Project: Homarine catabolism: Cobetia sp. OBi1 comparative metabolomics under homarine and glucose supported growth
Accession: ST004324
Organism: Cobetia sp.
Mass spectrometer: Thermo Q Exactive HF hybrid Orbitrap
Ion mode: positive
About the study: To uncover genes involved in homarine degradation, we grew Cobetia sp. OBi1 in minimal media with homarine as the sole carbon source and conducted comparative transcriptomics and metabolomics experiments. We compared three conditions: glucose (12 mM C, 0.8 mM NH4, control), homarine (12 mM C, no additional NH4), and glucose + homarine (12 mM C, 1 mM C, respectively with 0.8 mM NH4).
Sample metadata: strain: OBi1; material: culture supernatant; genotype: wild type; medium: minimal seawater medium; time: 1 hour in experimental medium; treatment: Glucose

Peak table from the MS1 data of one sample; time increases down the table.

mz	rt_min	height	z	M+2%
80.050	8.45	1.2e5	-	-
212.075	8.45	6.9e4	-	-
244.061	8.45	6.2e4	-	-
236.150	8.45	4.7e4	-	-
199.127	8.45	3.1e4	-	-
218.103	8.45	2.5e4	-	-
107.086	8.45	2.2e4	-	-
167.107	8.45	1.9e4	-	-
84.045	8.45	1.9e4	-	-
323.057	8.47	2.5e4	-	-
124.076	8.47	2.4e4	-	-
71.050	8.47	2.0e4	-	-
515.161	8.48	2.2e4	-	-
235.081	8.48	2.2e4	-	-
164.137	8.50	2.4e4	-	-
407.050	8.50	2.1e4	-	-
207.124	8.50	2.1e4	-	-
247.166	8.50	2.0e4	-	-
285.201	8.51	2.8e4	-	-
173.129	8.53	3.2e4	-	-
220.170	8.53	1.8e4	-	-
230.093	8.53	1.8e4	-	-
118.087	8.54	1.5e5	-	-
170.027	8.54	2.8e4	-	-
167.093	8.54	2.6e4	-	-
251.985	8.54	2.5e4	-	-
258.040	8.54	2.5e4	-	-
162.077	8.54	2.4e4	-	-
171.077	8.54	2.4e4	-	-
194.045	8.54	2.1e4	-	-
140.035	8.54	2.0e4	-	-
318.301	8.54	1.9e4	-	-
135.056	8.56	4.3e4	-	-
129.103	8.56	4.2e4	-	-
226.108	8.56	4.1e4	-	-
310.045	8.56	3.2e4	-	-
186.186	8.56	2.6e4	-	-
101.080	8.56	2.5e4	-	-
72.045	8.56	2.3e4	-	-
172.153	8.56	2.2e4	-	-
193.134	8.56	2.2e4	-	-
140.107	8.56	1.8e4	-	-
128.057	8.56	1.8e4	-	-
202.054	8.57	3.5e4	-	-
189.028	8.57	2.2e4	-	-
87.064	8.57	2.1e4	-	-
82.053	8.57	1.9e4	-	-
105.069	8.57	1.8e4	-	-
167.045	8.59	6.2e4	-	-
106.053	8.59	4.5e4	-	-
132.066	8.59	3.3e4	-	-
105.034	8.59	1.8e4	-	-
149.035	8.60	8.7e4	-	-
178.058	8.60	4.1e4	-	-
126.103	8.60	2.2e4	-	-
263.093	8.62	2.4e4	-	-
302.306	8.62	2.3e4	-	-
213.160	8.62	1.8e4	-	-
232.155	8.64	8.0e4	-	-
353.937	8.64	5.3e4	-	-
146.082	8.64	4.0e4	-	-
123.080	8.64	2.8e4	-	-
199.127	8.64	2.7e4	-	-
227.826	8.64	2.4e4	-	-
105.045	8.65	6.3e4	-	-
84.082	8.65	3.4e4	-	-
333.170	8.65	2.5e4	-	-
182.049	8.65	2.1e4	-	-
152.071	8.65	2.0e4	-	-
73.085	8.65	2.0e4	-	-
207.124	8.65	1.9e4	-	-
127.073	8.67	1.2e5	-	-
130.087	8.67	1.1e5	-	-
200.059	8.67	4.0e4	-	-
114.056	8.67	2.8e4	-	-
216.067	8.67	2.2e4	-	-
153.077	8.67	1.9e4	-	-
60.058	8.68	1.1e5	-	-
153.066	8.68	3.0e4	-	-
372.062	8.68	2.0e4	-	-
213.094	8.68	1.9e4	-	-
189.950	8.70	1.3e5	-	-
191.948	8.70	1.2e5	-	-
167.155	8.70	6.3e4	-	-
436.343	8.70	2.4e4	-	-
140.144	8.70	1.9e4	-	-
133.061	8.71	8.1e4	-	-
115.051	8.71	5.1e4	-	-
166.059	8.71	3.4e4	-	-
137.071	8.71	2.7e4	-	-
417.120	8.71	2.7e4	-	-
355.369	8.71	1.8e4	-	-
140.127	8.73	3.0e4	-	-
469.939	8.73	2.9e4	-	-
289.176	8.73	2.2e4	-	-
97.065	8.73	2.1e4	-	-
336.053	8.73	2.1e4	-	-
164.071	8.73	1.8e4	-	-
60.058	8.74	1.0e5	-	-
151.098	8.74	2.5e4	-	-
182.082	8.76	5.8e4	-	-
106.053	8.76	4.7e4	-	-
206.103	8.76	3.9e4	-	-
140.057	8.76	2.4e4	-	-
680.481	8.76	2.2e4	-	-
138.103	8.76	2.0e4	-	-
708.512	8.76	1.8e4	-	-
137.083	8.76	1.8e4	-	-
316.285	8.77	2.4e4	-	-
316.189	8.77	2.0e4	-	-
200.071	8.77	1.9e4	-	-
102.128	8.79	8.5e4	-	-
168.066	8.79	3.4e4	-	-
136.076	8.79	2.7e4	-	-
120.066	8.79	2.5e4	-	-
218.103	8.79	2.1e4	-	-
216.096	8.81	2.5e4	-	-
246.244	8.81	2.0e4	-	-
340.349	8.82	2.3e4	-	-
167.107	8.82	2.1e4	-	-
60.058	8.85	1.2e5	-	-
171.092	8.85	1.2e5	-	-
108.081	8.85	9.7e4	-	-
101.108	8.85	3.4e4	-	-
160.097	8.85	2.3e4	-	-
106.075	8.85	1.9e4	-	-
220.170	8.85	1.8e4	-	-
235.042	8.87	3.1e4	-	-
94.046	8.88	3.6e4	-	-
189.114	8.88	2.3e4	-	-
148.097	8.90	9.1e4	-	-
222.951	8.90	3.0e4	-	-
257.153	8.90	2.7e4	-	-
91.042	8.90	2.4e4	-	-
105.045	8.91	6.0e4	-	-
106.053	8.91	4.7e4	-	-
235.081	8.91	3.1e4	-	-
217.108	8.91	3.0e4	-	-
326.175	8.91	2.2e4	-	-
167.987	8.91	2.0e4	-	-
213.094	8.91	2.0e4	-	-
317.009	8.91	1.8e4	-	-
163.098	8.93	3.9e4	-	-
371.093	8.93	2.1e4	-	-
128.107	8.93	1.8e4	-	-
75.096	8.93	1.8e4	-	-
127.062	8.94	2.2e4	-	-
205.061	8.96	3.4e4	-	-
164.092	8.96	2.8e4	-	-
314.147	8.96	2.6e4	-	-
60.058	8.97	1.3e5	-	-
166.054	8.97	5.6e4	-	-
87.064	8.97	3.0e4	-	-
102.056	8.99	7.7e4	-	-
120.096	8.99	5.7e4	-	-
213.036	8.99	3.9e4	-	-
149.035	8.99	3.4e4	-	-
294.952	8.99	3.2e4	-	-
144.102	8.99	3.2e4	-	-
219.048	8.99	2.3e4	-	-
115.095	8.99	1.8e4	-	-
76.104	9.01	1.3e5	-	-
244.061	9.01	5.8e4	-	-
74.024	9.01	5.1e4	-	-
431.149	9.01	4.8e4	-	-
429.154	9.01	4.7e4	-	-
170.072	9.01	3.1e4	-	-
157.098	9.01	2.0e4	-	-
167.046	9.02	1.3e5	-	-
134.082	9.02	5.2e4	-	-
78.046	9.02	4.3e4	-	-
164.142	9.02	2.9e4	-	-
189.028	9.02	2.3e4	-	-
159.113	9.02	2.3e4	-	-
198.018	9.02	1.9e4	-	-
187.087	9.02	1.9e4	-	-
207.028	9.04	7.3e4	-	-
247.050	9.04	5.0e4	-	-
230.917	9.04	3.0e4	-	-
352.260	9.04	2.7e4	-	-
312.196	9.04	2.0e4	-	-
316.189	9.04	1.9e4	-	-
119.090	9.04	1.9e4	-	-
80.949	9.04	1.9e4	-	-
105.045	9.05	4.8e4	-	-
447.034	9.05	3.1e4	-	-
193.050	9.05	3.0e4	-	-
98.061	9.05	2.4e4	-	-
166.065	9.05	2.0e4	-	-
172.153	9.05	1.9e4	-	-
159.149	9.05	1.9e4	-	-
60.058	9.07	1.3e5	-	-
360.208	9.07	6.1e4	-	-
124.112	9.07	4.0e4	-	-
142.080	9.07	3.8e4	-	-
262.166	9.07	3.3e4	-	-
143.045	9.07	2.3e4	-	-
282.031	9.07	2.3e4	-	-
105.067	9.07	2.0e4	-	-
418.154	9.08	6.6e4	-	-
75.097	9.08	4.3e4	-	-
140.057	9.08	3.2e4	-	-
201.092	9.08	2.6e4	-	-
172.097	9.08	2.5e4	-	-
231.134	9.08	2.3e4	-	-
680.481	9.08	2.1e4	-	-
150.113	9.08	2.0e4	-	-
336.053	9.08	2.0e4	-	-
159.077	9.08	1.8e4	-	-
407.050	9.08	1.8e4	-	-
72.045	9.08	1.8e4	-	-
372.089	9.10	3.6e4	-	-
130.062	9.10	2.4e4	-	-
270.149	9.11	4.5e4	-	-
475.298	9.11	2.2e4	-	-
141.051	9.13	2.7e4	-	-
189.124	9.13	2.0e4	-	-
175.098	9.13	1.9e4	-	-
112.096	9.14	2.8e4	-	-
189.087	9.14	2.7e4	-	-
345.887	9.14	2.7e4	-	-
151.098	9.14	2.0e4	-	-
199.127	9.14	1.9e4	-	-
84.058	9.16	2.9e4	-	-
183.018	9.16	2.7e4	-	-
152.071	9.16	2.0e4	-	-
183.074	9.17	1.2e5	-	-
199.049	9.17	2.8e4	-	-
355.369	9.17	1.8e4	-	-
399.191	9.21	3.2e4	-	-
182.045	9.22	1.5e5	-	-
196.061	9.22	8.4e4	-	-
106.053	9.22	4.2e4	-	-
148.040	9.22	2.1e4	-	-
229.073	9.22	1.8e4	-	-
223.035	9.24	4.7e4	-	-
148.112	9.24	1.8e4	-	-
275.992	9.25	9.7e4	-	-
357.099	9.25	3.1e4	-	-
336.053	9.25	2.3e4	-	-
153.066	9.25	2.1e4	-	-
67.030	9.25	2.0e4	-	-
202.217	9.25	1.7e4	-	-
416.217	9.27	2.7e4	-	-
291.966	9.27	2.5e4	-	-
73.085	9.27	1.8e4	-	-
106.053	9.28	4.6e4	-	-
167.987	9.28	3.7e4	-	-
469.939	9.28	3.0e4	-	-
129.078	9.28	2.4e4	-	-
217.089	9.28	2.4e4	-	-
231.044	9.28	2.4e4	-	-
348.134	9.30	2.2e4	-	-
127.062	9.30	2.1e4	-	-
181.015	9.31	7.9e4	-	-
243.134	9.31	4.9e4	-	-
181.998	9.31	3.6e4	-	-
166.966	9.31	2.9e4	-	-
393.085	9.31	2.2e4	-	-
680.482	9.31	2.2e4	-	-
233.125	9.31	2.0e4	-	-
229.200	9.33	3.3e4	-	-
217.108	9.33	2.7e4	-	-
91.042	9.33	2.5e4	-	-
365.106	9.33	1.9e4	-	-
222.951	9.34	4.5e4	-	-
226.072	9.34	3.0e4	-	-
258.040	9.34	2.7e4	-	-
60.058	9.36	1.5e5	-	-
158.154	9.36	1.4e5	-	-
145.097	9.36	4.6e4	-	-
184.170	9.36	3.1e4	-	-
210.930	9.36	3.0e4	-	-
108.045	9.36	2.3e4	-	-
154.050	9.37	1.3e5	-	-
115.051	9.37	5.1e4	-	-
210.029	9.37	3.8e4	-	-
136.040	9.37	3.4e4	-	-
318.080	9.37	3.1e4	-	-
232.061	9.37	3.1e4	-	-
133.064	9.37	2.7e4	-	-
166.065	9.37	2.1e4	-	-
123.116	9.39	1.2e5	-	-
312.041	9.39	8.8e4	-	-
102.034	9.39	3.2e4	-	-
246.243	9.39	2.7e4	-	-
218.139	9.40	1.5e5	-	-
183.010	9.40	4.5e4	-	-
106.053	9.40	4.4e4	-	-
194.006	9.40	2.8e4	-	-
112.062	9.42	1.1e5	-	-
141.984	9.42	1.0e5	-	-
371.030	9.42	4.6e4	-	-
158.166	9.42	4.2e4	-	-
98.085	9.42	4.0e4	-	-
273.254	9.42	3.8e4	-	-
295.026	9.42	3.6e4	-	-
84.045	9.42	3.4e4	-	-
65.027	9.42	3.3e4	-	-
150.103	9.42	3.1e4	-	-
117.103	9.42	3.0e4	-	-
123.081	9.43	3.7e4	-	-
227.825	9.43	3.4e4	-	-
355.935	9.43	3.1e4	-	-
68.050	9.45	6.7e4	-	-
143.208	9.45	4.5e4	-	-
60.058	9.46	1.5e5	-	-
400.037	9.46	4.3e4	-	-
136.087	9.46	3.9e4	-	-
84.065	9.48	1.5e5	-	-
180.982	9.48	1.0e5	-	-
261.121	9.48	5.5e4	-	-
170.998	9.48	4.4e4	-	-
213.094	9.48	3.6e4	-	-
196.013	9.48	3.3e4	-	-
256.105	9.48	2.9e4	-	-
407.051	9.48	2.5e4	-	-
165.066	9.49	4.6e4	-	-
474.895	9.49	4.1e4	-	-
95.086	9.49	3.7e4	-	-
216.095	9.49	2.7e4	-	-
171.077	9.49	2.2e4	-	-
146.981	9.51	1.3e5	-	-
200.969	9.51	1.1e5	-	-
143.526	9.51	8.9e4	-	-
142.640	9.51	8.8e4	-	-
105.045	9.51	7.9e4	-	-
196.061	9.51	4.7e4	-	-
107.071	9.51	4.1e4	-	-
195.122	9.51	3.3e4	-	-
310.045	9.51	3.1e4	-	-
227.212	9.51	3.1e4	-	-
251.985	9.51	2.9e4	-	-
133.064	9.51	2.7e4	-	-
84.058	9.51	2.6e4	-	-
82.053	9.51	2.4e4	-	-
216.980	9.53	6.1e4	-	-
100.088	9.53	5.5e4	-	-
392.288	9.53	4.7e4	-	-
227.821	9.53	4.7e4	-	-
277.083	9.53	4.7e4	-	-
313.997	9.53	4.5e4	-	-
123.115	9.54	9.4e4	-	-
399.110	9.54	4.7e4	-	-
203.053	9.54	4.2e4	-	-
210.930	9.54	4.0e4	-	-
447.034	9.54	3.9e4	-	-
141.114	9.54	3.2e4	-	-
224.946	9.54	2.3e4	-	-
251.224	9.54	2.2e4	-	-
168.077	9.54	2.1e4	-	-
156.991	9.56	1.3e5	-	-
164.971	9.56	8.4e4	-	-
169.002	9.56	8.2e4	-	-
158.987	9.56	5.8e4	-	-
161.096	9.56	5.1e4	-	-
181.011	9.56	4.5e4	-	-
202.964	9.56	4.4e4	-	-
188.948	9.56	4.1e4	-	-
315.301	9.56	3.9e4	-	-
167.987	9.56	3.4e4	-	-
114.111	9.56	3.1e4	-	-
273.254	9.56	2.4e4	-	-
166.050	9.56	2.4e4	-	-
126.078	9.56	2.3e4	-	-
124.076	9.57	4.9e4	-	-
98.061	9.57	3.7e4	-	-
166.059	9.57	3.6e4	-	-
249.962	9.57	2.7e4	-	-
184.170	9.57	2.4e4	-	-
124.101	9.57	2.0e4	-	-
102.092	9.59	1.4e5	-	-
165.991	9.59	7.3e4	-	-
162.077	9.59	6.7e4	-	-
115.965	9.59	4.9e4	-	-
295.026	9.59	3.4e4	-	-
101.080	9.59	2.5e4	-	-
203.103	9.61	1.3e5	-	-
185.093	9.61	6.2e4	-	-
228.233	9.61	3.3e4	-	-
217.108	9.61	2.8e4	-	-
246.243	9.61	2.6e4	-	-
198.124	9.61	2.5e4	-	-
112.040	9.61	2.0e4	-	-
242.045	9.61	2.0e4	-	-
398.041	9.62	7.7e4	-	-
219.135	9.62	5.0e4	-	-
680.481	9.62	2.5e4	-	-
137.071	9.62	2.5e4	-	-
144.928	9.62	2.4e4	-	-
189.114	9.62	2.3e4	-	-
227.820	9.62	2.1e4	-	-
339.182	9.62	2.0e4	-	-
75.101	9.64	1.6e5	-	-
174.077	9.64	3.3e4	-	-
149.083	9.64	3.1e4	-	-
184.064	9.64	1.9e4	-	-
241.004	9.64	1.9e4	-	-
196.995	9.65	1.9e4	-	-
212.213	9.65	1.8e4	-	-
